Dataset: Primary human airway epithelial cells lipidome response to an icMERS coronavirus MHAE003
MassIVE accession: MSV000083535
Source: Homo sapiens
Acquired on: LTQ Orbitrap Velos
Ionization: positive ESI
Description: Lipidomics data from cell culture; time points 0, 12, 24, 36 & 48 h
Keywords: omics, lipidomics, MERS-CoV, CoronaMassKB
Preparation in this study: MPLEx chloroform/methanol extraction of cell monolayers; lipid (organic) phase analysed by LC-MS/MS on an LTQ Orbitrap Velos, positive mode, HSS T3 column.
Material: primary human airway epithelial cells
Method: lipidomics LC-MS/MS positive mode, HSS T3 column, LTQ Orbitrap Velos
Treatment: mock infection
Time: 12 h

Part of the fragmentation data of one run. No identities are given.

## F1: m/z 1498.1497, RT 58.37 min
340.3193 : 3 | 356.7691 : 2 | 365.4318 : 3 | 504.4173 : 3 | 606.8314 : 4 |
655.7610 : 43 | 656.8246 : 100 | 657.9036 : 67 | 702.7118 : 9 | 703.7566 : 10 |
704.6401 : 4 | 746.9086 : 9 | 747.9575 : 7 | 748.7966 : 8 | 756.8527 : 3 |
771.8591 : 2 | 796.6923 : 43 | 797.9055 : 63 | 798.9216 : 37 | 1018.9874 : 6 |
1020.1669 : 10 | 1021.1556 : 11

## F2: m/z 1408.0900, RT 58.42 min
364.3954 : 21 | 366.4487 : 14 | 367.3355 : 8 | 561.8103 : 7 | 562.8160 : 6 |
563.7362 : 14 | 686.8545 : 6 | 702.6669 : 34 | 703.7777 : 92 | 704.8069 : 100 |
705.9219 : 85 | 706.9584 : 21 | 838.9733 : 10 | 839.8712 : 7 | 840.7751 : 6 |
843.3162 : 4 | 926.0929 : 10 | 927.1818 : 12 | 928.1094 : 25 | 929.1127 : 8 |
1267.4303 : 7 | 1365.1744 : 7

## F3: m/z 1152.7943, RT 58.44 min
256.8383 : 8 | 408.2803 : 14 | 420.2076 : 14 | 431.4180 : 6 | 559.3165 : 4 |
565.5626 : 9 | 566.6268 : 18 | 568.9638 : 5 | 649.0906 : 12 | 666.9175 : 71 |
748.7306 : 24 | 775.1217 : 23 | 828.9902 : 100 | 870.7562 : 27 | 880.9438 : 4 |
899.5542 : 10 | 937.5795 : 8 | 991.1565 : 37 | 1092.5359 : 12 | 1101.0857 : 11 |
1134.3988 : 45

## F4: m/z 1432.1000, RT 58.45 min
365.3957 : 17 | 366.4061 : 7 | 390.3701 : 39 | 392.4334 : 4 | 561.7350 : 9 |
562.6522 : 9 | 563.6766 : 4 | 587.8376 : 12 | 588.7482 : 7 | 589.8545 : 8 |
702.8085 : 38 | 703.7651 : 46 | 704.8357 : 35 | 711.7465 : 4 | 712.8275 : 4 |
728.7522 : 48 | 729.7982 : 100 | 730.7951 : 49 | 951.1826 : 12 | 952.2427 : 26 |
953.1631 : 26 | 1291.6603 : 3

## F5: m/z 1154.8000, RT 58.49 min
255.3207 : 39 | 499.8659 : 25 | 543.6216 : 13 | 564.8639 : 35 | 568.6145 : 14 |
595.4413 : 39 | 633.0598 : 34 | 650.9401 : 19 | 667.8939 : 83 | 668.9913 : 79 |
811.0236 : 39 | 830.2008 : 23 | 887.8534 : 33 | 993.0413 : 49 | 1012.3523 : 25 |
1025.0624 : 27 | 1028.9586 : 29 | 1043.3632 : 25 | 1055.7938 : 13 | 1079.0690 : 28 |
1137.0439 : 100 | 1138.4531 : 42

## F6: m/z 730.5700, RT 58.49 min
95.0857 : 3 | 109.1011 : 2 | 184.0732 : 28 | 292.3007 : 3 | 293.3032 : 3 |
339.2895 : 62 | 340.2928 : 100 | 341.2955 : 54 | 390.2761 : 10 | 391.2800 : 17 |
392.2827 : 9 | 712.5474 : 2

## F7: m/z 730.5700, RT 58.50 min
341.4124 : 6 | 390.4551 : 86 | 391.4482 : 100 | 392.4378 : 30 | 561.7858 : 3 |
711.7692 : 35 | 712.7931 : 24

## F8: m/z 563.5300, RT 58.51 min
123.0997 : 6 | 135.1394 : 7 | 137.0851 : 4 | 139.1653 : 4 | 149.1159 : 4 |
151.1828 : 10 | 153.0682 : 4 | 177.1872 : 4 | 219.2694 : 4 | 220.2773 : 3 |
284.3528 : 3 | 403.6737 : 4 | 503.7860 : 4 | 504.8127 : 3 | 516.7418 : 3 |
517.7856 : 6 | 519.7023 : 3 | 526.6879 : 8 | 527.7111 : 19 | 544.6994 : 73 |
545.7084 : 100 | 546.7463 : 7

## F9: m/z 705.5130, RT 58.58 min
184.0733 : 100 | 267.2880 : 3 | 339.2900 : 4 | 340.2929 : 10 | 341.2960 : 12 |
342.2982 : 8 | 343.3012 : 2 | 594.3789 : 3

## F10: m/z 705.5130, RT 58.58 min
184.0562 : 37 | 184.7862 : 7 | 341.4019 : 27 | 364.3638 : 45 | 365.4029 : 92 |
366.3969 : 100 | 367.3994 : 65 | 368.4182 : 11 | 394.4579 : 5 | 395.4805 : 6 |
563.8080 : 13 | 564.7986 : 77 | 565.7222 : 66 | 593.5549 : 3 | 607.8519 : 3 |
647.7701 : 6 | 649.7639 : 23 | 650.7991 : 13 | 661.6172 : 20 | 687.3353 : 11 |
687.9819 : 59 | 688.8022 : 30

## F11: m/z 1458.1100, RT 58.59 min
341.3857 : 3 | 390.3856 : 41 | 392.4055 : 7 | 462.4895 : 7 | 587.7814 : 9 |
588.7934 : 10 | 589.6699 : 5 | 710.7360 : 5 | 711.7932 : 6 | 712.9277 : 6 |
728.7673 : 57 | 729.8082 : 100 | 730.8190 : 56 | 731.6500 : 4 | 977.1906 : 5 |
978.1661 : 23 | 979.0907 : 27

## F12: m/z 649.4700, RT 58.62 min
536.5870 : 3 | 537.6074 : 8 | 591.6458 : 2 | 592.6589 : 32 | 593.6237 : 100 |
630.9160 : 5 | 631.9014 : 4

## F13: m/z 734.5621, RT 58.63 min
184.1597 : 100 | 185.1356 : 4 | 392.4222 : 3 | 393.4424 : 4 | 592.7206 : 10 |
593.6975 : 11 | 647.6227 : 9 | 673.7223 : 2 | 715.7928 : 5 | 716.7891 : 8

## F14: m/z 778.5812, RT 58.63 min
388.4497 : 18 | 390.4811 : 100 | 391.4786 : 8 | 475.4748 : 4 | 637.8326 : 5 |
717.7770 : 4 | 760.8395 : 22

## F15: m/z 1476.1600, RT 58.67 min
564.8768 : 13 | 565.6609 : 14 | 605.6881 : 17 | 607.8352 : 28 | 629.7104 : 32 |
630.7208 : 100 | 631.7425 : 79 | 632.7314 : 55 | 703.8459 : 11 | 704.9423 : 36 |
706.8274 : 16 | 744.7140 : 18 | 745.7040 : 18 | 747.0518 : 13 | 748.0220 : 17 |
749.0616 : 29 | 770.8511 : 41 | 771.9033 : 31 | 772.8868 : 43 | 773.9694 : 67 |
774.8986 : 21 | 1390.6636 : 11

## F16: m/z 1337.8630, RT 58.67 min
457.4678 : 4 | 567.7440 : 8 | 770.9089 : 59 | 771.7791 : 51 | 772.8645 : 100 |
776.9489 : 18 | 1006.1704 : 4 | 1010.1324 : 4 | 1014.0312 : 4 | 1320.5450 : 40

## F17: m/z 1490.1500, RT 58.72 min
603.9503 : 3 | 702.9083 : 7 | 718.8368 : 5 | 721.0886 : 13 | 728.8478 : 4 |
733.1168 : 4 | 744.7827 : 76 | 746.7720 : 100 | 748.9577 : 3 | 758.9303 : 33 |
760.0771 : 5 | 760.8857 : 13 | 761.8508 : 3 | 762.8851 : 52 | 770.8396 : 10 |
773.0629 : 8 | 786.8866 : 4 | 788.9936 : 9 | 928.0083 : 14 | 930.0946 : 8 |
1011.1403 : 5 | 1431.4053 : 6

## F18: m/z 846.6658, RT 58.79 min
104.1070 : 80 | 106.9215 : 3 | 118.1217 : 3 | 125.0007 : 3 | 134.9465 : 2 |
166.1615 : 2 | 184.0731 : 100 | 240.7706 : 3 | 248.8775 : 2 | 283.2647 : 4 |
283.8966 : 3 | 309.2798 : 3 | 335.9114 : 2 | 470.9488 : 3 | 556.3902 : 4 |
661.6035 : 6 | 750.4645 : 3 | 846.6536 : 29

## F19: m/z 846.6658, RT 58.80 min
184.2257 : 8 | 508.6159 : 3 | 564.5489 : 2 | 605.7421 : 2 | 659.7643 : 11 |
660.8817 : 11 | 661.8443 : 100 | 705.8075 : 10 | 760.1801 : 2 | 787.0840 : 3 |
788.0082 : 6 | 788.9590 : 31 | 814.9915 : 2 | 828.9923 : 16 | 830.0880 : 2

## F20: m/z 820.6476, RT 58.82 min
104.1072 : 9 | 124.9999 : 6 | 184.0731 : 100 | 185.0758 : 2 | 246.0887 : 5 |
255.2315 : 35 | 283.2629 : 29 | 311.2941 : 36 | 820.6428 : 3

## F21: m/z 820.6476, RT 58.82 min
184.1514 : 51 | 246.2366 : 4 | 255.3071 : 90 | 312.2015 : 5 | 482.7451 : 4 |
633.8628 : 6 | 634.9373 : 8 | 635.7814 : 90 | 662.0505 : 4 | 678.9513 : 7 |
679.8600 : 100 | 680.7687 : 4 | 722.8553 : 4 | 744.9568 : 6 | 760.7944 : 5 |
761.7938 : 22 | 762.8387 : 32 | 777.1571 : 6 | 777.8864 : 26 | 793.1113 : 5 |
802.8163 : 95 | 803.7903 : 19

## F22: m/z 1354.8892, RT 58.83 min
548.8539 : 3 | 566.8950 : 16 | 584.8987 : 3 | 625.5576 : 3 | 634.7203 : 4 |
732.6273 : 3 | 746.8732 : 5 | 770.8937 : 30 | 771.8971 : 12 | 772.9126 : 2 |
786.9023 : 14 | 788.3386 : 52 | 788.9827 : 100 | 789.8645 : 47 | 813.9764 : 2 |
989.1021 : 2 | 990.9327 : 2 | 1114.3356 : 3 | 1296.5807 : 3 | 1337.3462 : 3

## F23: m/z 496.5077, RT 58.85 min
123.1441 : 13 | 139.1669 : 5 | 154.1605 : 5 | 167.1492 : 25 | 184.0501 : 4 |
191.2279 : 10 | 243.2777 : 6 | 244.2231 : 4 | 298.3517 : 14 | 301.3509 : 4 |
408.6931 : 4 | 435.5302 : 5 | 436.5267 : 6 | 439.4183 : 3 | 440.4700 : 15 |
441.4933 : 3 | 450.4359 : 4 | 462.5269 : 6 | 466.7336 : 21 | 468.6724 : 3 |
477.6868 : 7 | 478.6540 : 100

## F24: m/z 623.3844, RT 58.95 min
399.1354 : 3 | 455.1976 : 24 | 511.2604 : 100 | 567.3226 : 29 | 623.3854 : 2

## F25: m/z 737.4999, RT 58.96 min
179.7949 : 4 | 184.0730 : 100 | 185.0765 : 27 | 186.0776 : 21 | 216.0687 : 4 |
236.1720 : 4 | 292.2964 : 7 | 320.2936 : 3 | 358.3564 : 4 | 368.3523 : 7 |
374.3408 : 3 | 399.2013 : 4 | 533.6400 : 4 | 604.5929 : 4 | 676.6675 : 3 |
704.4252 : 4

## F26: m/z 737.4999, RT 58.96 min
184.1216 : 100 | 185.1614 : 37 | 412.6732 : 5 | 522.6957 : 5 | 526.4429 : 6 |
553.7501 : 4 | 585.0317 : 5 | 590.8273 : 30 | 591.7863 : 12 | 597.7646 : 4 |
612.8837 : 35 | 613.8224 : 13 | 623.6367 : 4 | 624.6765 : 13 | 661.3342 : 5 |
678.6704 : 6 | 680.0918 : 8 | 681.9789 : 9 | 702.8274 : 9 | 704.8724 : 5 |
719.0913 : 9 | 719.9620 : 37

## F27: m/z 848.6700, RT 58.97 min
184.1542 : 100 | 246.1758 : 7 | 262.2673 : 14 | 508.8154 : 3 | 603.9430 : 4 |
661.8959 : 8 | 663.9187 : 24 | 665.7247 : 12 | 707.9521 : 4 | 716.8995 : 4 |
734.8741 : 4 | 735.8810 : 4 | 763.8468 : 6 | 788.6500 : 17 | 789.9099 : 48 |
790.9435 : 50 | 792.0076 : 4 | 794.0450 : 4 | 813.3141 : 8 | 830.2203 : 6 |
831.0411 : 57 | 831.7719 : 6

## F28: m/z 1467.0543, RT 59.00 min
364.3492 : 5 | 529.6456 : 3 | 551.1991 : 3 | 630.8477 : 8 | 707.9860 : 3 |
720.8760 : 100 | 721.8734 : 45 | 723.0391 : 10 | 734.8845 : 9 | 735.9568 : 30 |
746.8325 : 87 | 748.0167 : 9 | 761.7588 : 3 | 772.8524 : 7 | 788.9725 : 31 |
790.0594 : 6 | 813.0557 : 6 | 813.9385 : 7 | 818.8486 : 9 | 832.0829 : 3 |
833.0513 : 6 | 1376.5400 : 6

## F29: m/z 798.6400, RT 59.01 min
184.1690 : 91 | 184.9466 : 5 | 655.9274 : 6 | 656.8687 : 13 | 657.8492 : 100 |
739.8375 : 3

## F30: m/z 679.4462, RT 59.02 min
90.9555 : 3 | 115.1315 : 3 | 139.0758 : 6 | 155.9683 : 3 | 162.1203 : 3 |
184.0740 : 9 | 188.9570 : 3 | 333.2897 : 3 | 336.7139 : 3 | 352.1727 : 3 |
360.1757 : 5 | 385.7796 : 3 | 455.1867 : 4 | 510.2838 : 18 | 511.2882 : 22 |
566.3466 : 45 | 567.3497 : 100 | 610.5125 : 3 | 622.4115 : 4 | 623.4105 : 16 |
672.7211 : 3

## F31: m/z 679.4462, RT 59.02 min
538.8483 : 9 | 565.6393 : 2 | 566.5083 : 5 | 567.6042 : 9 | 621.6638 : 10 |
622.6550 : 58 | 623.6356 : 100 | 624.2485 : 6 | 633.8893 : 2 | 634.9872 : 2 |
660.9028 : 7 | 661.9086 : 9 | 662.7397 : 5

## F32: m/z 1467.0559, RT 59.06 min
553.9194 : 10 | 586.6302 : 29 | 654.7705 : 12 | 703.8055 : 37 | 721.7471 : 21 |
734.9016 : 16 | 740.8582 : 100 | 741.8326 : 70 | 750.0153 : 12 | 761.8774 : 12 |
766.7295 : 24 | 768.0256 : 42 | 789.8909 : 34 | 813.8643 : 15 | 814.9832 : 23 |
815.9702 : 16 | 932.3455 : 21 | 963.2947 : 19 | 990.1785 : 39 | 1153.2008 : 24 |
1266.4233 : 17 | 1299.1765 : 25

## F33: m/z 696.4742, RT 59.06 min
551.6974 : 7 | 564.1053 : 6 | 572.7794 : 3 | 578.8792 : 5 | 579.8283 : 3 |
580.9163 : 3 | 583.6650 : 6 | 606.8624 : 4 | 609.8408 : 6 | 620.8803 : 4 |
623.6770 : 23 | 633.8895 : 3 | 637.1163 : 6 | 638.7903 : 12 | 639.7276 : 15 |
640.7470 : 18 | 648.7848 : 4 | 651.0331 : 9 | 677.8561 : 19 | 679.0238 : 100 |
679.7138 : 55 | 680.4984 : 3

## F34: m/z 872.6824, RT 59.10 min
184.1747 : 18 | 530.8292 : 3 | 595.6465 : 4 | 617.7896 : 4 | 627.8765 : 3 |
685.9028 : 8 | 686.9360 : 6 | 687.8798 : 100 | 742.7417 : 4 | 751.8470 : 5 |
759.8986 : 9 | 760.9103 : 6 | 774.9286 : 3 | 799.0375 : 4 | 812.9336 : 7 |
813.9688 : 10 | 814.8765 : 48 | 829.9478 : 3 | 854.3783 : 3 | 855.0665 : 21 |
855.8785 : 4 | 856.4961 : 3

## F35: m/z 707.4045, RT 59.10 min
184.2006 : 16 | 322.1801 : 49 | 323.1666 : 10 | 353.3987 : 3 | 371.2790 : 3 |
441.5296 : 8 | 442.4974 : 3 | 583.7858 : 4 | 587.7770 : 11 | 588.7910 : 6 |
609.7439 : 32 | 610.6812 : 14 | 644.9041 : 3 | 651.7780 : 13 | 652.7454 : 5 |
663.7386 : 16 | 688.1638 : 3 | 689.3962 : 6 | 690.3925 : 80 | 691.4830 : 100

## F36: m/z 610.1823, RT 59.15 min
149.0449 : 19 | 167.0554 : 8 | 221.0841 : 28 | 225.0429 : 3 | 239.0947 : 19 |
281.0511 : 13 | 285.0096 : 37 | 299.0617 : 26 | 344.9764 : 7 | 355.0698 : 100 |
373.0806 : 2 | 400.9846 : 11 | 415.0364 : 11 | 418.9954 : 10

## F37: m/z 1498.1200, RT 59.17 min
364.3712 : 5 | 390.3824 : 7 | 587.8116 : 6 | 629.7789 : 100 | 728.7338 : 43 |
770.7600 : 90 | 993.1595 : 6 | 1019.2081 : 8

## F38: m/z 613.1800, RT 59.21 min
149.0447 : 32 | 167.0552 : 11 | 221.0840 : 31 | 222.0850 : 19 | 223.0806 : 15 |
239.0943 : 22 | 240.0950 : 16 | 285.0094 : 27 | 286.0093 : 25 | 287.0064 : 27 |
288.0060 : 16 | 299.0615 : 17 | 300.0614 : 19 | 301.0581 : 21 | 355.0693 : 47 |
356.0699 : 91 | 357.0670 : 100 | 358.0676 : 96 | 403.9832 : 14 | 417.0348 : 13 |
418.0334 : 14 | 421.9926 : 13

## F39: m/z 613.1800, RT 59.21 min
221.1595 : 4 | 222.2145 : 3 | 223.2838 : 5 | 281.1624 : 3 | 282.2245 : 3 |
283.2695 : 5 | 284.3061 : 3 | 355.2854 : 36 | 356.2670 : 75 | 357.2709 : 99 |
358.2661 : 100 | 359.1865 : 3 | 371.3685 : 2 | 372.3547 : 4 | 373.3023 : 6 |
374.2787 : 5 | 555.7246 : 4 | 556.6577 : 14 | 557.6655 : 6 | 580.3646 : 13 |
595.0068 : 4 | 596.2311 : 13

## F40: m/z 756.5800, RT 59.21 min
128.9485 : 5 | 155.8184 : 5 | 179.1410 : 5 | 184.0731 : 91 | 197.8444 : 5 |
320.6928 : 5 | 365.3047 : 59 | 366.3081 : 100 | 367.3115 : 59 | 390.2765 : 12 |
391.2812 : 15 | 393.0576 : 4 | 506.1208 : 6 | 601.2465 : 5 | 626.3525 : 4 |
678.0573 : 5 | 697.5081 : 7 | 729.1741 : 5

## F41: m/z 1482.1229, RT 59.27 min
390.4184 : 30 | 587.8345 : 11 | 613.7423 : 15 | 720.8729 : 5 | 728.7386 : 57 |
729.8672 : 4 | 735.4247 : 3 | 736.9701 : 4 | 753.1310 : 5 | 754.8046 : 100 |
761.5388 : 2 | 762.8108 : 2 | 789.0068 : 2 | 815.0736 : 2 | 976.4333 : 5 |
977.1455 : 29 | 978.0402 : 3 | 1003.3351 : 7

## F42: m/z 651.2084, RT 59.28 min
351.4032 : 5 | 465.7238 : 13 | 475.3530 : 6 | 505.7298 : 6 | 539.6334 : 9 |
563.6075 : 11 | 565.7695 : 13 | 590.8702 : 7 | 591.9299 : 13 | 593.0026 : 16 |
593.6795 : 9 | 594.6572 : 30 | 595.6027 : 69 | 604.7254 : 12 | 605.9109 : 8 |
606.8669 : 11 | 609.7927 : 7 | 615.4819 : 14 | 616.8634 : 8 | 632.9721 : 100 |
633.8055 : 70 | 634.7902 : 13

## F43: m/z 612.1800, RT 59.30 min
149.0448 : 23 | 151.0412 : 6 | 167.0553 : 8 | 221.0841 : 28 | 222.0846 : 8 |
223.0802 : 10 | 239.0947 : 19 | 241.0917 : 7 | 281.0513 : 11 | 283.0488 : 8 |
285.0093 : 23 | 286.0096 : 10 | 287.0066 : 20 | 299.0616 : 19 | 300.0621 : 7 |
301.0586 : 15 | 355.0698 : 63 | 356.0703 : 41 | 357.0673 : 100 | 402.9824 : 11 |
417.0344 : 12 | 420.9926 : 10

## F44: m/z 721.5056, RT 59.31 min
184.1843 : 100 | 428.7597 : 3 | 439.7082 : 4 | 538.7902 : 4 | 555.7467 : 3 |
570.7977 : 2 | 580.8558 : 33 | 581.7841 : 19 | 592.6066 : 3 | 625.0250 : 4 |
662.2161 : 5 | 663.6082 : 69 | 664.7198 : 5 | 665.9750 : 4 | 666.6187 : 3 |
676.7814 : 12 | 677.7633 : 7 | 703.9860 : 7 | 705.3409 : 12

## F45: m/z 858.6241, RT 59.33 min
195.0999 : 13 | 196.2240 : 100 | 196.9247 : 6 | 246.1597 : 22 | 673.8147 : 36 |
716.8806 : 4 | 718.0028 : 4 | 745.9303 : 3 | 840.9902 : 5

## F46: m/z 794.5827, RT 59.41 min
184.1481 : 8 | 297.6902 : 3 | 453.7142 : 4 | 466.3579 : 2 | 494.8867 : 4 |
550.8287 : 2 | 565.9733 : 5 | 608.7190 : 3 | 609.8746 : 9 | 611.8049 : 12 |
653.8367 : 73 | 663.7043 : 13 | 664.8799 : 3 | 670.8024 : 3 | 671.7919 : 6 |
696.8290 : 5 | 699.1820 : 4 | 735.7233 : 100 | 751.7578 : 54 | 752.6313 : 5 |
759.8118 : 8 | 777.1219 : 4

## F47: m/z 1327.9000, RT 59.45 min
384.3521 : 4 | 439.3754 : 3 | 440.4193 : 5 | 495.5365 : 23 | 496.4471 : 15 |
551.4524 : 21 | 552.5784 : 29 | 553.4746 : 5 | 607.7047 : 23 | 608.5891 : 46 |
609.7687 : 16 | 663.7428 : 36 | 664.7930 : 100 | 665.7755 : 62 | 666.6082 : 3 |
788.9169 : 5 | 1116.1725 : 6 | 1125.9790 : 2 | 1310.2496 : 3

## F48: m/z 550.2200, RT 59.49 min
221.1675 : 29 | 295.1844 : 17 | 369.2443 : 31 | 443.2804 : 19 | 517.3564 : 4 |
519.7056 : 6 | 530.9588 : 3 | 531.7806 : 46 | 533.2289 : 100

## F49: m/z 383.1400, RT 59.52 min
327.2099 : 100 | 327.8416 : 12

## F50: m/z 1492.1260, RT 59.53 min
605.7751 : 100 | 606.7422 : 80 | 745.3760 : 2 | 746.7612 : 61 | 747.7666 : 50

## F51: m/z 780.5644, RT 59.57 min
389.4478 : 6 | 390.4780 : 35 | 391.4441 : 64 | 392.4106 : 19 | 420.4743 : 15 |
516.4926 : 6 | 533.4987 : 5 | 603.8948 : 11 | 608.7104 : 8 | 615.8964 : 7 |
622.0520 : 11 | 639.8834 : 100 | 663.6331 : 27 | 664.7505 : 6 | 665.6392 : 10 |
717.8158 : 5 | 720.7513 : 10 | 722.8727 : 5 | 745.7397 : 16 | 761.9414 : 7 |
762.9307 : 19 | 763.7872 : 10

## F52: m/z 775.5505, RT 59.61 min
95.0562 : 3 | 95.0855 : 8 | 106.9198 : 3 | 107.0855 : 4 | 109.1010 : 4 |
111.9688 : 2 | 119.1513 : 2 | 120.9659 : 20 | 144.0018 : 2 | 154.0551 : 2 |
164.0079 : 11 | 184.0731 : 100 | 227.2076 : 3 | 255.2311 : 15 | 283.2631 : 41 |
311.2938 : 15 | 313.9609 : 3 | 480.4164 : 3 | 551.3101 : 5 | 552.3090 : 3 |
593.8890 : 3 | 607.3694 : 3

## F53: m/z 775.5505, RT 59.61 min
184.1624 : 32 | 412.4717 : 10 | 485.5903 : 5 | 591.7395 : 16 | 613.8170 : 3 |
633.9608 : 8 | 635.8036 : 25 | 653.8372 : 5 | 663.6274 : 37 | 664.7338 : 3 |
733.7261 : 100 | 734.8326 : 3 | 735.6359 : 2 | 758.0505 : 2 | 759.2255 : 2 |
759.9612 : 2

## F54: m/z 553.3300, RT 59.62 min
495.5403 : 15 | 496.4902 : 100 | 497.4741 : 97 | 498.4218 : 3

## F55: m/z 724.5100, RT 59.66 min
312.1854 : 6 | 361.4209 : 9 | 386.4628 : 9 | 414.3787 : 7 | 441.4441 : 5 |
553.0512 : 6 | 561.7286 : 5 | 596.8937 : 9 | 599.8081 : 7 | 606.8980 : 12 |
608.7313 : 10 | 638.0076 : 6 | 663.6765 : 42 | 664.7185 : 89 | 665.7963 : 100 |
667.9532 : 36 | 668.8346 : 12 | 680.8621 : 6 | 681.7947 : 94 | 705.9037 : 12 |
706.8414 : 21 | 707.7849 : 8

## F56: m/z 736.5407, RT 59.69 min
174.0622 : 3 | 184.0730 : 52 | 185.0766 : 14 | 186.0778 : 9 | 201.9103 : 3 |
266.2839 : 86 | 290.8421 : 2 | 292.2997 : 100 | 320.3293 : 3 | 360.3141 : 3 |
364.1343 : 3 | 465.1699 : 3 | 466.1969 : 3 | 495.2515 : 14 | 496.2562 : 11 |
551.3141 : 10 | 608.3734 : 3 | 618.1386 : 3 | 631.4464 : 3

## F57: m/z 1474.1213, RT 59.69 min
390.3777 : 5 | 392.3017 : 5 | 587.7919 : 4 | 605.7335 : 100 | 631.9574 : 4 |
728.7139 : 44 | 746.6908 : 56 | 747.7137 : 3 | 772.8159 : 3 | 969.1165 : 7 |
995.1726 : 4 | 997.1484 : 5

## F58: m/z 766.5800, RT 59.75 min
378.4398 : 20 | 390.3011 : 44 | 391.4329 : 6 | 404.4866 : 100 | 481.3671 : 4 |
574.8557 : 5 | 583.9741 : 4 | 585.7559 : 19 | 586.8640 : 29 | 588.0707 : 5 |
603.9023 : 5 | 604.9106 : 15 | 625.8292 : 9 | 663.7727 : 10 | 664.6646 : 6 |
666.8068 : 6 | 707.8948 : 13 | 710.7870 : 4 | 723.7430 : 19 | 745.5222 : 5 |
748.7710 : 38 | 749.8357 : 11

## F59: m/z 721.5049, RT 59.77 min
184.0781 : 100 | 185.2040 : 26 | 474.9280 : 9 | 580.8136 : 28 | 663.8102 : 23 |
664.8719 : 48 | 668.0544 : 7 | 686.2163 : 32 | 702.9298 : 39 | 703.9058 : 5

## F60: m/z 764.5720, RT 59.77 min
184.0846 : 52 | 186.1992 : 28 | 211.0683 : 12 | 236.2467 : 25 | 506.7722 : 17 |
585.0085 : 50 | 585.8584 : 100 | 604.0497 : 20 | 604.8698 : 15 | 605.9438 : 13 |
606.8945 : 13 | 663.7181 : 12 | 664.7533 : 38 | 665.6438 : 98 | 666.8158 : 56 |
687.7100 : 13 | 705.8033 : 16 | 709.8544 : 41 | 714.7020 : 13 | 733.8572 : 21 |
746.8208 : 18 | 747.9766 : 60

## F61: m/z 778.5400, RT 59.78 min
184.1178 : 30 | 185.2033 : 9 | 388.4381 : 39 | 389.4531 : 41 | 391.4742 : 9 |
416.4012 : 11 | 418.5053 : 90 | 512.7220 : 7 | 593.9665 : 8 | 636.9044 : 11 |
637.7838 : 42 | 653.8057 : 9 | 654.9014 : 19 | 663.6940 : 64 | 664.7345 : 8 |
720.9236 : 21 | 734.7894 : 100 | 735.9160 : 43 | 744.1667 : 6 | 759.9325 : 6 |
760.9142 : 58 | 761.8483 : 10

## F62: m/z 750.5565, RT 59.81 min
163.2028 : 10 | 185.7738 : 6 | 421.7720 : 2 | 448.8067 : 7 | 466.7549 : 4 |
606.8825 : 7 | 607.7935 : 37 | 608.9252 : 19 | 609.8997 : 86 | 625.8813 : 13 |
663.6724 : 100 | 687.8865 : 2 | 693.3119 : 10 | 707.9717 : 50 | 714.7334 : 12 |
721.2260 : 4 | 723.9802 : 3 | 734.2343 : 8

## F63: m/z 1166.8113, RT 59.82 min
295.2118 : 5 | 485.4637 : 30 | 538.5270 : 6 | 556.6444 : 5 | 565.9497 : 12 |
604.8551 : 39 | 645.0254 : 15 | 663.1266 : 17 | 675.6660 : 13 | 680.8995 : 100 |
791.9753 : 21 | 842.8749 : 29 | 921.2382 : 18 | 929.0902 : 44 | 947.2109 : 17 |
987.0513 : 5 | 1005.0746 : 60 | 1022.2112 : 27 | 1091.2421 : 24 | 1120.6570 : 43 |
1133.4636 : 10 | 1149.3691 : 25
